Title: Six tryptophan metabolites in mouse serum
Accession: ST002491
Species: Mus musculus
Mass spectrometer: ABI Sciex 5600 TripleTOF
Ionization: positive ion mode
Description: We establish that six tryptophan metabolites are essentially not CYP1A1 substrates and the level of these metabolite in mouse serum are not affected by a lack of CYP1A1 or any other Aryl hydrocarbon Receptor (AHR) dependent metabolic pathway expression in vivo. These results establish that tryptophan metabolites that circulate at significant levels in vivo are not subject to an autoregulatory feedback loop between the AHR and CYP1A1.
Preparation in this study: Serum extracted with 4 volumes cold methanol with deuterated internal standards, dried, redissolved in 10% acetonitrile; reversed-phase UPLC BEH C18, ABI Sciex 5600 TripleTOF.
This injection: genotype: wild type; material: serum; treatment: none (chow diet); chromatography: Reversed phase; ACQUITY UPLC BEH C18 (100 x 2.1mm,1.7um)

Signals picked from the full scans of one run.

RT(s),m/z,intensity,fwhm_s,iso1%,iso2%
399,454.2845,2.4e2,23,58,-
399,391.1912,2.3e2,18,-,-
399,595.3404,2.2e2,18,-,-
399,650.8701,1.9e2,21,-,-
399,608.3409,1.8e2,26,-,-
399,658.3771,1.7e2,18,-,-
399,309.2040,1.7e2,80,-,-
399,942.5612,1.5e2,23,-,-
399,564.3453,1.2e2,13,-,-
399,128.9501,1.1e2,28,-,-
399,116.0697,1.0e2,21,-,-
399,113.1069,9.8e1,21,-,-
399,195.9115,9.3e1,13,-,-
402,476.2662,1.9e2,10,85,-
402,605.3424,1.1e2,10,-,-
402,126.9619,8.8e1,21,-,-
404,856.3720,5.5e2,10,-,-
404,265.1046,2.6e2,41,-,-
404,532.8087,2.5e2,16,-,-
404,727.4140,1.8e2,18,-,-
404,288.1807,1.4e2,26,-,-
404,164.9196,8.6e1,23,-,-
407,586.3578,2.3e2,16,-,-
407,672.3762,1.4e2,21,-,-
409,263.0864,2.1e3,13,-,-
409,272.0333,5.9e2,21,-,-
409,649.8901,3.3e2,10,83,-
409,239.1273,2.9e2,21,-,-
409,837.9903,2.3e2,26,-,-
409,516.3219,1.6e2,21,-,-
409,544.3373,1.5e2,21,-,-
409,406.2627,1.2e2,18,-,-
409,803.4200,1.1e2,13,-,-
409,279.0935,9.4e1,41,-,-
412,663.8759,8.2e2,13,-,-
412,838.4815,6.1e2,8,-,-
412,531.8009,5.8e2,16,-,-
412,153.0903,5.7e2,13,-,-
412,358.2031,5.6e2,21,-,-
412,509.8178,5.0e2,13,52,-
412,713.4056,4.9e2,21,-,-
412,644.3194,4.6e2,13,-,-
412,565.8552,4.1e2,10,-,-
412,846.4909,3.9e2,13,-,-
412,546.8039,3.6e2,16,38,-
412,335.1254,3.5e2,54,-,-
412,245.1387,3.3e2,18,-,-
412,641.8960,3.2e2,16,-,-
412,682.8672,2.5e2,8,-,-
412,998.0951,2.4e2,23,-,-
412,149.0228,2.1e2,16,-,-
412,470.6227,2.1e2,21,-,-
412,163.0757,2.0e2,23,-,-
412,203.0522,1.9e2,47,-,-
412,190.9329,1.9e2,80,-,-
412,816.4567,1.6e2,13,-,-
412,115.9627,1.2e2,23,-,-
412,186.9563,1.2e2,39,-,-
414,832.4925,8.7e2,18,59,-
414,285.1311,4.5e2,23,-,-
414,193.0838,3.2e2,16,-,-
414,125.0955,2.2e2,10,-,-
414,664.3777,2.0e2,21,-,-
414,571.3522,1.6e2,26,-,-
414,547.9150,1.3e2,28,-,-
417,183.1006,1.4e3,13,-,-
417,495.2776,8.6e2,10,-,-
417,137.0953,6.0e2,13,-,-
417,587.3343,5.7e2,23,90,-
417,227.1254,3.8e2,13,-,-
417,761.9342,3.1e2,26,85,-
417,119.0851,2.9e2,28,-,-
417,728.9101,2.6e2,13,-,-
417,165.0899,2.6e2,13,-,-
417,405.7590,2.1e2,21,-,-
417,124.9643,2.1e2,39,-,-
417,672.8783,2.0e2,23,-,-
417,705.4256,2.0e2,18,110,-
417,706.9013,1.9e2,21,-,-
417,245.0773,1.8e2,21,-,-
417,313.1441,1.7e2,41,-,-
417,303.1358,1.4e2,26,-,-
417,124.0859,9.4e1,36,-,-
417,789.9601,9.3e1,18,-,-
420,421.2405,2.1e3,13,23,-
420,259.1534,1.8e3,13,-,-
420,158.9607,9.7e2,96,11,-
420,209.0779,9.2e2,10,-,-
420,151.0744,6.6e2,16,-,-
420,416.2846,4.2e2,10,-,-
420,173.0793,4.0e2,10,-,-
420,399.2580,3.6e2,10,-,-
420,565.3534,3.5e2,21,-,-
420,719.4095,3.3e2,21,78,-
420,123.0798,2.9e2,13,-,-
420,944.5592,2.8e2,34,50,-
420,783.4460,2.1e2,18,101,-
420,602.3406,1.9e2,23,-,-
420,588.3381,1.9e2,13,-,-
420,169.0844,1.3e2,18,-,-
420,825.9782,1.3e2,10,-,-
420,615.3472,1.2e2,16,-,-
420,209.1168,1.2e2,39,-,-
420,371.1008,1.2e2,54,-,-
420,622.3466,1.2e2,18,-,-
420,627.3861,1.1e2,16,-,-
420,794.4306,1.1e2,16,-,-
420,207.0997,9.7e1,16,-,-
420,799.5077,9.6e1,13,-,-
420,95.0851,9.2e1,21,-,-
420,211.0960,8.3e1,13,-,-
422,657.8750,2.9e2,21,67,-
422,838.9747,1.8e2,21,-,-
422,507.6425,1.8e2,16,-,-
422,654.4068,1.5e2,18,80,-
422,697.4295,1.2e2,18,-,-
425,347.2039,1.6e3,16,20,-
425,642.8703,7.0e2,21,72,-
425,109.1005,6.1e2,10,-,-
425,167.1042,3.9e2,8,-,-
425,774.9447,3.3e2,21,94,-
425,620.8876,2.5e2,18,91,-
425,655.4035,2.2e2,13,-,-
425,760.9601,2.0e2,13,-,-
425,236.1673,1.6e2,70,-,-
425,818.4746,1.6e2,26,-,-
425,108.0801,8.2e1,26,-,-
427,68.0114,1.1e3,344,-,-
427,112.9553,6.5e2,179,-,-
427,483.2762,2.6e2,28,-,-
427,327.1395,2.1e2,16,-,-
427,682.4184,1.6e2,21,95,-
427,733.4147,1.3e2,26,-,-
427,60.0440,1.1e2,34,-,-
427,143.9577,8.5e1,16,-,-
427,683.4115,8.4e1,16,-,-
430,267.1203,1.7e3,10,-,-
430,698.4042,7.2e2,18,80,-
430,943.5618,5.9e2,26,-,-
430,290.1965,5.4e2,13,-,-
430,285.1309,4.7e2,18,-,-
430,594.3434,4.2e2,26,35,-
430,155.1064,4.1e2,18,-,-
430,245.1376,3.9e2,18,-,-
430,213.1116,3.3e2,21,-,-
430,713.9115,2.7e2,31,60,-
430,538.8102,2.7e2,28,49,-
430,461.2921,2.7e2,26,63,-
430,516.8282,2.5e2,23,99,-
430,55.0083,1.7e2,67,-,-
430,68.9932,1.6e2,83,-,-
430,627.3942,1.4e2,23,-,-
430,361.1835,1.2e2,18,-,-
433,539.3083,8.5e2,13,-,-
433,195.1003,4.4e2,16,-,-
433,830.4792,4.3e2,21,70,-
433,894.5153,4.0e2,13,39,-
433,544.6635,2.9e2,13,64,-
433,676.4209,2.3e2,23,71,-
433,582.0217,2.3e2,13,-,-
433,839.4766,2.3e2,26,-,-
433,769.9445,2.3e2,26,-,-
433,873.0054,2.2e2,16,112,-
433,249.1100,2.2e2,18,-,-
433,895.0134,2.1e2,21,73,-
433,743.4471,2.0e2,13,-,-
433,817.9727,1.9e2,34,-,-
433,726.9238,1.7e2,13,-,-
433,687.4180,1.6e2,21,-,-
433,451.2829,1.5e2,16,-,-
433,251.1261,1.4e2,44,-,-
433,958.5761,1.2e2,16,-,-
433,696.4104,1.0e2,10,-,-
433,271.1524,9.1e1,16,-,-
433,131.9294,8.2e1,28,-,-
435,753.9405,6.7e2,21,82,-
435,177.0898,5.5e2,16,-,-
435,239.0890,3.8e2,10,-,-
435,886.5140,3.6e2,26,68,-
435,618.7097,3.0e2,13,94,-
435,788.4554,2.2e2,23,-,-
435,950.5519,2.1e2,16,-,-
435,929.0443,1.9e2,13,-,-
435,731.9574,1.6e2,16,-,-
435,309.1282,1.6e2,13,-,-
435,894.0140,1.5e2,21,-,-
435,576.6918,1.3e2,18,88,-
438,460.3126,3.5e2,13,-,-
438,443.2864,2.7e2,10,-,-
438,738.4562,1.7e2,18,-,-
438,866.4638,1.3e2,21,-,-
438,663.3942,1.3e2,10,-,-
440,465.2669,1.5e3,13,21,-
440,809.4740,7.9e2,18,94,-
440,655.7361,2.9e2,18,-,-
440,942.0491,2.8e2,21,-,-
440,229.1422,2.7e2,10,-,-
440,984.5762,2.3e2,21,-,-
440,122.0956,1.9e2,101,-,-
440,997.0785,1.8e2,28,-,-
440,341.0948,1.8e2,18,-,-
443,594.8467,2.8e2,26,-,-
443,656.4030,1.9e2,10,-,-
443,488.3078,1.7e2,21,-,-
443,83.9964,1.5e2,137,-,-
446,369.2494,2.1e2,10,-,-
448,297.1317,4.1e2,8,-,-
448,693.0915,4.0e2,16,-,-
448,787.9809,2.2e2,13,-,-
451,391.2305,1.5e3,18,-,-
451,865.0081,1.2e3,13,124,-
451,920.5438,1.0e3,16,123,-
451,935.5477,7.7e2,16,48,-
451,761.4452,7.7e2,16,-,-
451,705.4138,7.4e2,21,97,-
451,649.8801,7.1e2,21,-,-
451,767.1392,6.6e2,10,-,-
451,991.5866,6.4e2,41,-,-
451,235.0930,5.6e2,8,-,-
451,140.0679,4.9e2,13,-,-
451,942.5459,4.7e2,16,-,-
451,599.7091,4.4e2,10,-,-
451,992.0847,3.0e2,13,-,-
451,724.4496,2.7e2,13,131,-
451,627.8959,2.7e2,26,-,-
451,687.7572,2.0e2,16,-,-
453,976.0775,1.3e3,10,135,-
453,253.1046,1.3e3,10,-,-
453,804.4959,7.8e2,23,-,-
453,673.4184,7.2e2,13,-,-
453,327.1418,6.7e2,16,-,-
453,391.2838,4.8e2,122,-,-
453,189.0890,4.6e2,18,-,-
453,730.4476,4.5e2,13,-,-
453,628.3991,4.2e2,16,-,-
453,927.8703,3.7e2,23,-,-
453,217.0826,3.2e2,28,-,-
453,530.0020,2.2e2,16,144,-
456,157.0856,1.8e3,23,-,-
456,509.2926,1.7e3,16,-,-
456,155.1068,1.4e3,10,-,-
456,287.0571,1.4e3,16,-,-
456,317.1941,7.0e2,13,-,-
456,714.4421,5.0e2,21,-,-
456,873.0237,4.7e2,10,-,-
456,762.4599,4.3e2,18,-,-
456,672.4169,3.4e2,26,-,-
459,760.9487,1.4e3,23,-,-
459,872.5177,1.4e3,13,-,-
459,816.4863,9.2e2,13,97,-
459,237.1101,5.8e2,13,-,-
459,413.2684,3.6e2,18,-,-
459,567.0247,3.3e2,21,-,-
459,798.4992,2.8e2,18,-,-
461,197.1168,2.0e3,18,-,-
461,252.1117,1.3e3,13,-,-
461,683.9331,3.8e2,18,-,-
464,289.0578,6.1e2,13,-,-
464,604.0507,6.0e2,23,-,-
464,858.5288,4.4e2,16,-,-
464,137.0961,3.7e2,28,-,-
464,910.5569,3.7e2,26,-,-
466,927.5493,1.6e3,13,72,-
466,139.1111,1.1e3,16,-,-
466,872.0154,1.0e3,23,-,-
466,413.2733,6.8e2,13,-,-
466,826.5091,5.5e2,18,-,-
466,641.0664,4.8e2,18,77,-
466,567.3572,4.5e2,16,-,-
469,983.5831,9.4e2,21,-,-
469,983.0839,9.0e2,16,188,-
469,936.5751,5.4e2,34,-,-
469,678.4264,4.3e2,16,-,-
469,715.1158,3.8e2,23,-,-
469,752.4682,3.5e2,21,-,-
469,797.4876,3.2e2,23,-,-
471,553.3199,9.9e2,13,-,-
471,299.1472,9.5e2,18,-,-
471,825.5043,6.0e2,21,-,-
471,877.5399,4.2e2,13,-,-
471,853.5269,4.2e2,13,-,-
471,789.4930,4.1e2,18,-,-
471,955.2357,3.5e2,10,-,-
471,825.2623,3.1e2,10,-,-
474,991.2257,1.9e3,16,-,-
474,786.9938,6.8e2,23,-,-
474,936.8269,3.6e2,13,-,-
474,954.5711,3.0e2,10,-,-
477,992.3623,3.9e2,13,-,-
477,361.2212,3.7e2,16,-,-
477,937.0772,3.7e2,10,-,-
477,932.5702,3.5e2,21,-,-
477,838.7684,3.4e2,18,-,-
477,908.8068,3.3e2,16,150,-
477,866.2874,2.9e2,18,127,-
477,866.5365,2.8e2,13,-,-
477,782.9912,2.7e2,16,123,-
477,982.5856,2.7e2,18,-,-
477,877.2982,2.5e2,13,-,-
477,789.8286,2.2e2,16,-,-
477,992.8641,1.9e2,10,-,-
479,848.5061,4.3e2,18,-,-
479,960.5907,4.1e2,28,-,-
479,964.8468,3.5e2,16,-,-
479,731.2090,3.2e2,13,-,-
482,311.1466,1.5e3,8,-,-
482,922.5538,4.7e2,21,-,-
482,905.5580,3.5e2,21,-,-
482,786.7424,2.9e2,16,-,-
482,894.3057,2.7e2,10,-,-
482,814.2579,2.6e2,18,-,-
484,922.3275,3.1e2,13,-,-
487,949.5838,6.2e2,28,89,-
487,996.5991,6.1e2,31,-,-
487,994.6094,4.7e2,16,77,-
487,971.8088,4.1e2,23,-,-
487,842.0218,3.9e2,21,143,-
487,758.9761,3.8e2,18,-,-
487,869.5395,3.8e2,16,122,-
487,927.1744,3.3e2,26,-,-
487,971.0900,3.0e2,23,154,-
487,480.2851,2.4e2,18,-,-
490,965.5939,6.7e2,21,38,-
490,981.6011,6.6e2,13,-,-
490,925.3275,6.4e2,8,93,-
490,814.7598,6.2e2,10,-,-
490,870.2981,6.0e2,10,-,-
490,975.5854,6.0e2,21,-,-
490,186.2217,5.6e2,13,-,-
490,985.0100,5.5e2,18,-,-
490,981.3634,5.4e2,16,-,-
490,896.7542,5.4e2,16,-,-
490,978.1085,4.6e2,18,-,-
490,953.0939,4.5e2,18,154,-
490,897.8119,4.5e2,16,-,-
490,893.5540,4.4e2,31,-,-
490,898.5541,4.0e2,31,81,-
490,895.5548,4.0e2,18,-,-
490,940.3359,4.0e2,26,-,-
490,928.5699,4.0e2,18,-,-
490,814.5093,3.9e2,21,-,-
490,902.1593,3.9e2,21,-,-
490,968.4086,3.8e2,13,-,-
490,871.5467,3.8e2,10,-,-
490,831.5194,3.6e2,18,-,-
490,993.6058,3.3e2,23,-,-
490,835.5170,3.2e2,21,-,-
490,913.5527,2.9e2,16,-,-
490,807.5023,2.8e2,18,-,-
490,96.9604,2.6e2,65,-,-
490,873.5405,2.5e2,23,-,-
490,983.3440,2.3e2,16,-,-
490,931.5734,2.3e2,18,-,-
492,947.8080,5.3e2,21,-,-
492,918.5723,4.9e2,18,-,-
492,925.5814,4.7e2,21,88,-
492,990.6058,4.4e2,16,66,-
492,874.1451,4.2e2,23,-,-
492,873.7433,4.1e2,13,-,-
492,856.5279,4.0e2,23,-,-
492,904.5602,4.0e2,18,-,-
492,957.5899,3.8e2,21,-,-
492,953.8451,3.7e2,16,-,-
492,961.5855,3.5e2,23,-,-
492,946.5787,3.5e2,39,-,-
492,980.6079,3.4e2,23,87,-
492,937.9851,3.3e2,13,-,-
492,982.2117,3.0e2,28,-,-
492,959.9935,2.9e2,26,-,-
492,901.5592,2.8e2,23,-,-
492,946.3916,2.7e2,26,-,-
492,974.0930,2.7e2,21,-,-
492,951.5911,2.6e2,39,-,-
492,987.6004,2.5e2,16,-,-
492,236.1683,2.4e2,21,-,-
492,939.3328,2.2e2,18,-,-
492,122.9643,1.8e2,41,-,-
495,405.2467,7.7e2,13,-,-
495,985.2153,5.6e2,10,-,-
495,984.6079,5.5e2,18,-,-
495,416.9966,5.5e2,16,-,-
495,968.5909,5.1e2,21,-,-
495,962.5981,5.0e2,21,82,-
495,937.7822,4.3e2,16,-,-
495,948.5658,4.3e2,28,-,-
495,323.0602,4.1e2,10,-,-
495,982.0064,3.9e2,23,-,-
495,978.3956,3.8e2,21,-,-
495,979.0886,3.7e2,23,-,-
495,851.9329,3.6e2,10,-,-
495,501.3278,3.4e2,10,-,-
495,984.8140,3.3e2,16,-,-
495,955.5943,3.3e2,26,-,-
495,918.3734,3.1e2,13,-,-
495,937.5870,3.1e2,23,-,-
495,972.4002,2.9e2,18,-,-
495,994.0071,2.6e2,18,-,-
495,971.4025,1.8e2,26,-,-
497,227.1284,1.4e3,10,-,-
497,245.1388,1.3e3,8,-,-
